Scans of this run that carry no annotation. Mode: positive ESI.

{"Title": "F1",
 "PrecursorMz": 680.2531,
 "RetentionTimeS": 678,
 "moz": [365.1351,337.1033,366.1379,338.1071,367.1451,677.5307,243.0976,361.2412,226.9484,365.2454,119.0846,279.1539,323.1906,151.1050,267.1358,337.2870,546.3434,263.2405],
 "i": [100,51,20,11,5,5,3,2,2,1,1,1,1,1,1,1,1,1]}

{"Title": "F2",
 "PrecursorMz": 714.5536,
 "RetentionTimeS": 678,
 "moz": [714.5554,323.2592,307.2652,711.5483,443.3387,676.6768,407.3574,283.2899,228.2063,712.5941,710.8243,227.1977,223.1703,419.1759,197.1150,367.3494,249.1656,159.1133,307.1790,137.1333,205.1511,542.4227,83.0851,309.2551,511.3849,605.3660,216.9170,567.4058],
 "i": [100,13,11,10,8,7,7,6,6,6,6,6,5,5,5,5,5,5,5,5,5,5,5,5,4,4,4,4]}

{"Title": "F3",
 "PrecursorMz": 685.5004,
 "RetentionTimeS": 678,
 "moz": [401.2281,685.4993,683.4791,402.2335,683.5284,339.1861,629.0975,183.0997,327.2099,664.6348,249.1114,233.2289,177.1284,499.3757,403.2365,429.2790,668.5766,261.1162,283.2580,121.1037,218.0896,285.1513,625.4548,336.8174,321.1637,344.0162,100.0461,159.1187],
 "i": [100,81,34,23,15,12,12,12,11,11,10,10,10,10,9,9,9,9,9,9,9,8,8,8,8,8,8,8]}

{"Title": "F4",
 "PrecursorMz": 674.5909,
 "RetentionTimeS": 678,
 "moz": [307.2620,365.1369,337.1012,323.2538,671.5327,309.2708,670.5280,672.5010,173.1113,672.4431,324.2607,671.4620,672.6506,226.9500,390.9211,461.3995,388.2742,205.1219,123.0430,308.2602,598.4534,135.1078,197.1099,201.9573,233.1131,217.1961,196.1288,672.1262],
 "i": [100,88,50,37,30,29,19,15,14,14,13,12,11,10,9,9,8,8,8,8,8,7,7,7,7,7,7,7]}

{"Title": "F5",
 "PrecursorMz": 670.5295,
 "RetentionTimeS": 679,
 "moz": [670.5248,387.2495,323.2573,667.4856,385.2280,668.5469,365.1273,307.2710,383.2199,599.4720,388.2455,366.1422,123.1154,387.2066,357.2607,229.2056,331.2339,344.2300,359.2228,309.2834,80.9503,387.4161,369.2214,519.3978,207.1369,281.1734,307.1822,261.1123],
 "i": [100,36,21,12,9,9,9,8,8,8,7,7,7,7,7,6,6,5,5,5,5,5,5,5,5,5,5,5]}

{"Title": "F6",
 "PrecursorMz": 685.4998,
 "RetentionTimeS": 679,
 "moz": [685.4987,401.2304,402.2331,403.2468,683.4704,683.5233,362.2352,283.2610,625.4679,371.2508,484.3811,389.2023,560.4283,622.3885,666.6357,319.1785,345.2438,161.0937,161.1257,629.4238,632.5638,664.6377,133.0829,83.0872,302.2073,99.0703,301.1808,281.1438],
 "i": [100,91,19,16,15,14,10,9,9,9,8,8,7,7,7,7,7,7,7,7,7,7,6,6,6,6,6,6]}

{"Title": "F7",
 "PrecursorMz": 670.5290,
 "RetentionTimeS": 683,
 "moz": [670.5272,383.2141,323.2535,668.4830,387.2544,193.1186,325.1936,365.1346,387.2117,343.2128,227.1958,228.2067,326.1968,384.2333,284.2698,388.2681,207.1326,371.2115,668.5737,153.1678,147.1159,319.1833,366.1302,385.2380,271.2700,250.1459,425.3163,667.4828],
 "i": [100,11,9,7,6,6,6,6,5,5,5,5,5,4,4,4,4,4,4,3,3,3,3,3,3,3,3,3]}

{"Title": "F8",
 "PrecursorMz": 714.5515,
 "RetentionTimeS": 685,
 "moz": [714.5518,710.6163,133.0982,712.5927,712.5153,317.2071,263.2381,337.1064,401.2241,430.2720,711.5887,646.5280,420.2435,605.3602,711.5247,323.2651,127.0718,200.1479,125.0837,366.1544,300.2856,404.2382,243.1304,209.1154,274.9113,309.2775,307.1142,567.4351],
 "i": [100,29,29,28,28,27,26,25,24,23,23,22,22,21,21,20,20,20,18,18,18,18,18,17,17,17,16,16]}

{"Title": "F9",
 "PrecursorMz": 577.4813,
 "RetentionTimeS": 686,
 "moz": [227.1985,577.4752,228.2030,575.4637,321.2346,322.2401,365.1414,380.7492,443.3535,337.1131,133.0992,489.2253,119.0825,255.2392,319.2289,444.3442,135.1147,235.1262,251.1849,189.0549,393.3426,339.1175,151.0714,213.0144,351.2081,111.1163,443.2631,575.4100],
 "i": [100,54,35,27,20,12,12,12,12,10,10,9,9,8,8,8,8,8,8,7,7,7,7,7,7,7,7,7]}

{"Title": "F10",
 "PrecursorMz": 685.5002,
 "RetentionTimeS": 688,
 "moz": [401.2253,685.5020,683.5577,402.2302,367.1551,682.5543,625.4703,683.4788,403.1995,403.2385,307.1861,111.0780,298.2696,339.1070,151.0726,283.1725,683.9424,249.0739,615.3916,152.1246,203.1339,409.3698,273.1852,666.6732,227.1435,297.1626,339.3290,562.3713],
 "i": [100,56,11,9,8,7,7,7,6,5,5,5,5,5,5,5,5,4,4,4,4,4,4,4,4,4,4,4]}

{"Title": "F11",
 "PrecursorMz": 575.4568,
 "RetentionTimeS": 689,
 "moz": [227.1994,575.4642,337.1097,319.2220,463.3094,321.2411,289.1731,365.1367,228.2038,147.1159,464.3074,573.4425,261.1013,292.1949,135.0096,291.1965,366.1369,97.1021,173.0316,261.2844,243.0991,113.1343,165.1056,89.0632,153.0554,517.3358,312.2942,517.4014],
 "i": [100,26,16,15,14,9,8,8,7,5,5,5,5,4,4,4,4,4,3,3,3,3,3,3,3,3,3,3]}

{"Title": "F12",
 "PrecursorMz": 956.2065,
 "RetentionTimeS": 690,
 "moz": [117.0910,175.1344,233.1753,956.2112,349.2616,157.1206,244.1626,159.1371,215.1655,176.1360,234.1819,447.3206,737.4962,677.4511,291.2184,215.1451,331.2217,425.3079,616.4524,674.5193,679.4542,505.3429,145.1211,561.3658,386.7866,476.8297,953.6879,953.7576],
 "i": [100,94,87,76,61,60,58,45,42,42,41,41,41,39,38,37,36,36,36,36,35,33,32,32,31,29,29,29]}

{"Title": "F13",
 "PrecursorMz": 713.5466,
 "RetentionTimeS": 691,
 "moz": [713.5547,711.5925,710.6073,711.5217,227.1994,711.4694,427.2188,429.2595,317.2091,403.2532,431.3033,412.4141,676.6547,401.2723,343.2263,122.1012,366.1357,710.5362,401.2294,709.5349,314.1622,113.0909,97.1037,325.2697,679.5655,137.0949,284.2049,491.3147],
 "i": [100,22,20,18,18,17,17,14,12,12,10,10,10,10,10,9,9,9,9,9,8,8,8,8,8,8,8,8]}

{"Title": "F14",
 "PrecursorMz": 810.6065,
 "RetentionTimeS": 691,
 "moz": [810.6063,808.5773,807.5758,365.1297,175.1358,226.9498,621.4220,576.4299,325.9529,525.3300,808.4932,551.3316,609.5658,422.3597,806.6760,99.0816,127.1147,404.9044,109.0987,212.0982,313.1867,395.2191,283.2684,494.3789,260.2348,144.0454,739.6114,333.2000],
 "i": [100,32,30,28,19,15,12,12,11,11,11,10,10,9,9,9,9,9,9,9,9,9,9,8,8,8,8,8]}

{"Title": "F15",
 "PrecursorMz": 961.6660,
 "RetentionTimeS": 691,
 "moz": [958.6808,961.6591,958.1914,959.6639,959.1873,679.4658,175.1318,894.6914,186.1227,273.1873,291.2172,159.1389,621.4173,957.7104,244.1699,215.1393,418.2843,157.1184,115.0795,505.3399,737.4980,117.0928,293.1957,795.5388,958.6210,854.5831,853.5665,949.6744],
 "i": [100,82,80,71,43,41,37,35,33,30,30,27,26,26,25,24,22,21,21,21,21,21,19,19,19,18,17,17]}

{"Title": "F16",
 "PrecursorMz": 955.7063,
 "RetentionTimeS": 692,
 "moz": [175.1321,233.1731,955.7188,117.0875,291.2188,157.1240,99.0838,621.4208,505.3468,159.1381,115.0739,244.1715,215.1456,389.2774,737.5076,262.2039,302.7026,679.4551,952.7515,204.1544,447.2952,735.5134,793.5242,677.4466,349.2636,953.7292,425.3024,197.1205],
 "i": [100,76,60,49,49,33,29,28,27,27,25,23,23,22,22,21,21,20,20,18,18,17,17,17,17,17,16,16]}

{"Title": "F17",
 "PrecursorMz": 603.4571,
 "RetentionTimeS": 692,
 "moz": [319.1867,603.4607,320.1888,365.1353,601.4775,347.2157,255.2289,123.0416,297.2783,141.0947,293.2113,133.0999,111.1151,162.9912,317.1700,438.2908,161.0164,306.1793,100.0531,580.7065,279.0814,159.1197,291.1487,261.1085,287.1725,318.1750,186.1442,505.3537],
 "i": [100,25,24,23,15,12,10,6,6,6,5,5,5,5,5,5,5,5,4,4,4,4,4,4,4,4,4,4]}

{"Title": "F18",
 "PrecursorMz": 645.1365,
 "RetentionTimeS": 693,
 "moz": [447.2911,505.3347,117.0888,438.2834,233.1742,389.2546,157.1215,175.1329,621.4167,563.3774,115.0740,643.4802,215.1446,506.3368,99.0807,409.2652,215.1616,467.8109,561.3629,273.1891,525.3476,622.4222,291.2154,448.3013,390.2588,449.2957,108.0849,641.4855],
 "i": [100,96,74,55,55,52,51,49,48,46,39,34,32,29,29,27,27,25,25,24,24,23,22,21,21,21,21,20]}

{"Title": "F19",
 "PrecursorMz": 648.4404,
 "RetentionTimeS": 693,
 "moz": [337.1029,338.1086,648.4391,389.2499,563.3736,621.4206,447.2882,506.3338,233.1740,564.3740,331.2093,505.3311,496.8260,409.2651,175.1306,429.2784,503.3157,291.2160,380.2463,380.7444,157.1239,645.4773,400.2619,115.0731,387.2289,273.1893,561.3677,622.4318],
 "i": [100,13,12,7,5,5,4,3,3,3,3,3,2,2,2,2,2,2,2,2,2,2,2,2,2,1,1,1]}

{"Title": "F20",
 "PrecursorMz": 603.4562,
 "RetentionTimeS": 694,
 "moz": [319.1857,603.4543,320.1893,365.1355,601.4573,255.2314,109.1041,261.1091,431.3570,380.2446,289.1482,347.2207,574.8752,163.1473,443.3604,467.2793,93.0714,240.8938,275.1611,365.2079,204.0725,298.2812,447.3018,227.1786,366.1308,212.1480,287.2080,533.4031],
 "i": [100,35,25,20,11,8,8,7,7,7,7,6,6,6,6,6,6,5,5,5,5,5,5,5,5,5,4,4]}

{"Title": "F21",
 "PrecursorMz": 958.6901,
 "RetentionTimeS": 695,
 "moz": [958.6956,175.1336,233.1743,331.2274,956.2194,117.0915,389.2639,955.7121,291.2118,157.1217,244.1655,621.4175,159.1365,956.7106,795.5519,215.1440,680.4634,679.4561,563.3660,273.1915,505.3495,101.0973,302.2076,950.1934,853.5807,186.1211,465.3405,264.1852],
 "i": [100,64,49,45,40,40,36,31,30,29,24,23,21,21,20,20,20,20,19,18,17,16,15,15,15,14,14,14]}

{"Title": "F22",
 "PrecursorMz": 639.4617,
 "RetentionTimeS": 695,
 "moz": [325.1959,337.1060,233.1743,175.1318,447.2944,326.1964,637.5063,117.0906,349.2554,215.1651,331.2237,505.3316,157.1236,115.0771,338.1075,636.5234,639.4620,365.1293,636.4911,331.7361,541.4100,209.1306,309.2762,466.3045,311.2917,293.1879,621.4321,332.2075],
 "i": [100,61,34,32,27,25,23,22,21,20,17,16,15,15,14,14,13,12,11,11,11,10,10,10,10,9,9,9]}

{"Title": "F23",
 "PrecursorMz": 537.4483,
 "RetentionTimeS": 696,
 "moz": [537.4521,535.4350,262.2483,282.2819,99.0447,190.9237,109.0965,111.0912,535.3468,193.1255,332.8195,135.1196,265.2713,368.3213,495.4087,263.2621,295.1515,482.1753,228.2050,95.0840,162.9976,195.1238,230.2521],
 "i": [100,18,17,16,11,10,9,9,9,8,7,7,7,7,7,6,6,5,5,5,5,5,5]}

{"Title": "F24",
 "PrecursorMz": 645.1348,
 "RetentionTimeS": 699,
 "moz": [175.1315,447.2910,233.1728,117.0907,621.4158,389.2501,563.3741,291.2166,505.3329,186.1239,467.3099,438.2863,115.0746,273.1830,564.3817,351.2206,506.3393,215.1438,157.1231,331.2108,313.1936,157.1039,467.8077,448.2971,244.1673,409.2646,496.3227,429.2831],
 "i": [100,100,89,89,86,77,73,70,59,50,39,35,34,34,30,30,29,28,28,27,27,26,25,25,24,23,22,22]}

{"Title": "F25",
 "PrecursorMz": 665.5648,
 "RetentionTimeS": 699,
 "moz": [665.5673,227.1984,325.1953,365.1366,228.2077,385.2361,366.1405,226.9521,600.4672,663.4537,663.5247,209.1124,157.0970,206.1378,599.4730,312.2903,215.1817,96.0911,183.1078,178.1355,467.3169,145.0830,454.9610,179.1072,621.4276,251.1146,381.0882,225.1435],
 "i": [100,74,30,24,16,15,14,14,13,12,12,10,10,10,10,9,9,9,9,9,8,8,8,7,7,7,7,7]}

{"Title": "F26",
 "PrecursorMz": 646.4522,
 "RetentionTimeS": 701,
 "moz": [175.1315,447.2892,505.3308,389.2500,117.0902,563.3738,186.1224,621.4150,233.1729,438.2815,244.1627,215.1436,337.1027,409.2664,291.2154,157.1218,273.1870,506.3387,448.2949,331.2120,467.3096,622.4156,115.0742,371.2368,564.3803,313.1975,496.3255,390.2517],
 "i": [100,97,93,87,78,77,76,75,50,47,45,45,41,41,40,38,35,30,28,28,28,25,25,25,25,24,22,21]}

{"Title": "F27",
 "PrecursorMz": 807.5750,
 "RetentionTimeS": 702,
 "moz": [807.5738,804.2114,803.5596,805.6591,133.0907,307.2605,635.4656,803.8774,323.2584,527.3424,631.4322,369.2372,614.4063,787.7124,235.1206,335.2515,325.2440,139.0796,203.1415,336.9318,235.2459,167.1054,507.3459,326.2893,105.0697,325.2796,397.2715,393.2221],
 "i": [100,28,22,21,17,15,12,11,10,10,10,9,9,9,9,9,9,9,9,8,8,8,8,8,8,8,8,8]}

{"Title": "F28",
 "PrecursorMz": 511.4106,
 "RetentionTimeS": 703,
 "moz": [227.1380,228.1438,132.0819,121.1047,199.0783,216.9197,190.1677,315.1103,243.0957,365.1461,284.2937,216.0824,508.3762,496.1517,337.1162],
 "i": [100,15,11,11,10,9,9,9,8,8,8,7,6,6,5]}

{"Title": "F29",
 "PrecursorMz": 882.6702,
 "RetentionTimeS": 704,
 "moz": [882.6644,567.4362,207.1088,89.0611,226.9494,251.1260,147.0480,231.1400,879.6775,133.0865,880.7072,189.0928,569.4464,163.0827,337.0927,749.6015,879.9351,177.1135,241.2040,172.1063,146.1021,601.3597,536.5034,410.3454,365.1435,118.0962,568.4078,277.1544],
 "i": [100,33,24,23,20,20,20,16,16,15,15,13,12,12,11,11,11,11,10,10,10,10,9,9,9,9,9,9]}

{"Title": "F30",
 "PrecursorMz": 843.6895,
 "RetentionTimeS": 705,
 "moz": [433.3413,451.3575,434.3467,662.6058,452.3532,663.6089,841.5878,681.6241,680.6263,337.0982,841.9017,841.6573,227.1994,840.3628,527.4163,738.5195,447.2911,547.4033,177.1343,175.1373,433.1908,664.6196,583.8918,626.9414,389.2516,380.2506,296.1678,365.1336],
 "i": [100,41,25,20,15,8,8,6,6,5,5,5,4,4,4,4,4,4,4,4,4,4,3,3,3,3,3,3]}

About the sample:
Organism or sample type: Homo sapiens
MS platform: maXis
Study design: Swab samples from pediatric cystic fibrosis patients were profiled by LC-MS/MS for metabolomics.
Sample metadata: clinical group: pediatric cystic fibrosis; method: maXis LC-MS/MS
Dataset: Pediatric CF samples
Accession: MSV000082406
